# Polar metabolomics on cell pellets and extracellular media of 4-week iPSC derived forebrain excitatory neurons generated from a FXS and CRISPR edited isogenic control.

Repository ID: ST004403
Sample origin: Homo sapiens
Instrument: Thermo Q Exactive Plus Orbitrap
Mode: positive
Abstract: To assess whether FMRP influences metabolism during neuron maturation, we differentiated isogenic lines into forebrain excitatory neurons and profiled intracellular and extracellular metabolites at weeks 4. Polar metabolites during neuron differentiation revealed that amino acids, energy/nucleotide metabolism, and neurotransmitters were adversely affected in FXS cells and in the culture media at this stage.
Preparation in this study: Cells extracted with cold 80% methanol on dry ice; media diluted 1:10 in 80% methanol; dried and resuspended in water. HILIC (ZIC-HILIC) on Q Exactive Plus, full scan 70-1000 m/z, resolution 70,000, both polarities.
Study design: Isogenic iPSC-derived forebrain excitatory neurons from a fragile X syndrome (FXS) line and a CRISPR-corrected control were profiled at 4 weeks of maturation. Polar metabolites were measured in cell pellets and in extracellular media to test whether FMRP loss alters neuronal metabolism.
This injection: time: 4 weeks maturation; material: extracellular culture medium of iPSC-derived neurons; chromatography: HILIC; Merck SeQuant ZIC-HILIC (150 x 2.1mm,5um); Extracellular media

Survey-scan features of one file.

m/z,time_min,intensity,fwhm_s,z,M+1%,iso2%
204.087,8.00,1.2e5,9,-,-,-
167.093,8.00,9.8e4,57,-,-,-
339.264,8.00,8.2e4,7,-,-,-
183.078,8.00,7.7e4,10,-,-,-
209.033,8.03,4.9e5,36,-,-,-
253.023,8.03,2.9e5,42,-,-,-
88.113,8.03,2.8e5,79,-,-,-
368.091,8.03,1.9e5,13,-,-,-
115.070,8.03,7.1e4,11,-,-,-
234.054,8.05,1.2e5,29,-,-,-
128.954,8.05,8.9e4,10,-,-,-
138.091,8.05,7.7e4,10,-,-,-
557.099,8.07,2.8e5,17,1,52,47
324.128,8.07,1.6e5,14,-,-,-
255.018,8.07,1.2e5,36,-,-,-
190.050,8.07,1.0e5,16,-,-,-
268.177,8.07,6.7e4,10,-,-,-
142.123,8.10,5.0e5,19,-,-,-
380.047,8.10,3.2e5,13,-,-,-
147.068,8.10,2.6e5,13,-,-,-
346.097,8.10,2.3e5,14,-,-,-
130.058,8.10,1.8e5,11,-,-,-
110.060,8.10,1.8e5,20,-,-,-
156.057,8.10,1.8e5,30,-,-,-
226.050,8.10,1.2e5,14,-,-,-
119.086,8.10,7.9e4,20,-,-,-
168.113,8.10,7.4e4,46,-,-,-
112.087,8.12,6.7e5,11,-,-,-
337.097,8.12,4.5e5,11,-,-,-
315.127,8.12,3.0e5,13,-,-,-
126.022,8.12,2.6e5,10,-,-,-
169.986,8.12,2.4e5,9,-,-,-
229.118,8.12,2.2e5,13,-,-,-
405.021,8.12,2.0e5,23,-,-,-
112.040,8.12,1.7e5,19,-,-,-
382.043,8.12,1.3e5,14,-,-,-
461.184,8.12,1.2e5,6,-,-,-
360.061,8.12,1.2e5,14,-,-,-
548.098,8.12,1.2e5,10,-,-,-
251.054,8.12,1.1e5,67,-,-,-
209.038,8.12,9.8e4,14,-,-,-
124.076,8.12,8.0e4,11,-,-,-
193.058,8.12,7.7e4,11,-,-,-
102.067,8.12,7.5e4,32,-,-,-
359.091,8.15,4.8e5,13,-,-,-
131.047,8.15,4.8e5,13,-,-,-
315.115,8.15,4.7e5,10,1,19,-
358.065,8.15,3.5e5,14,-,-,-
207.014,8.15,3.0e5,17,-,-,-
331.092,8.15,2.6e5,11,-,-,-
82.053,8.15,2.4e5,36,-,-,-
324.115,8.15,2.3e5,16,-,-,-
97.040,8.15,1.6e5,42,-,-,-
535.117,8.15,1.5e5,16,-,-,-
85.029,8.15,1.4e5,16,-,-,-
124.041,8.15,1.4e5,27,-,-,-
239.014,8.15,1.3e5,14,-,-,-
505.147,8.15,1.2e5,11,-,-,-
353.074,8.15,1.1e5,6,-,-,-
521.125,8.15,9.5e4,6,-,-,-
121.084,8.15,7.2e4,30,-,-,-
152.032,8.17,6.2e5,13,-,-,-
210.072,8.17,2.9e5,10,-,-,-
402.128,8.17,1.9e5,17,-,-,-
225.054,8.17,1.9e5,13,-,-,-
85.042,8.17,1.8e5,9,-,-,-
337.109,8.17,1.7e5,11,-,-,-
123.067,8.17,9.0e4,59,-,-,-
167.154,8.17,8.3e4,36,-,-,-
453.343,8.17,7.7e4,16,-,-,-
358.164,8.17,7.7e4,9,-,-,-
446.261,8.19,4.3e5,13,1,23,-
173.092,8.19,2.4e5,13,-,-,-
577.196,8.19,1.8e5,14,-,-,-
527.142,8.19,1.3e5,10,-,-,-
108.056,8.19,1.2e5,40,-,-,-
368.185,8.19,1.1e5,13,-,-,-
213.123,8.19,9.0e4,59,-,-,-
105.070,8.19,6.1e4,17,-,-,-
533.157,8.22,2.7e5,10,-,-,-
137.082,8.22,1.8e5,164,-,-,-
127.050,8.22,1.4e5,16,-,-,-
301.099,8.22,1.2e5,11,-,-,-
468.243,8.22,9.9e4,9,-,-,-
121.076,8.22,8.8e4,32,-,-,-
381.079,8.24,6.8e5,14,-,-,-
237.196,8.24,8.7e4,88,-,-,-
87.056,8.26,4.8e5,13,-,-,-
731.164,8.26,3.6e5,13,1,37,44
345.076,8.26,2.4e5,10,-,-,-
116.034,8.26,2.1e5,11,-,-,-
323.081,8.26,9.1e4,10,-,-,-
344.050,8.26,8.5e4,9,-,-,-
91.095,8.26,7.5e4,7,-,-,-
184.079,8.26,6.8e4,19,-,-,-
160.181,8.26,6.3e4,19,-,-,-
542.158,8.26,5.7e4,10,-,-,-
578.194,8.26,5.2e4,9,-,-,-
269.211,8.26,5.2e4,13,-,-,-
576.193,8.29,6.5e5,14,-,-,-
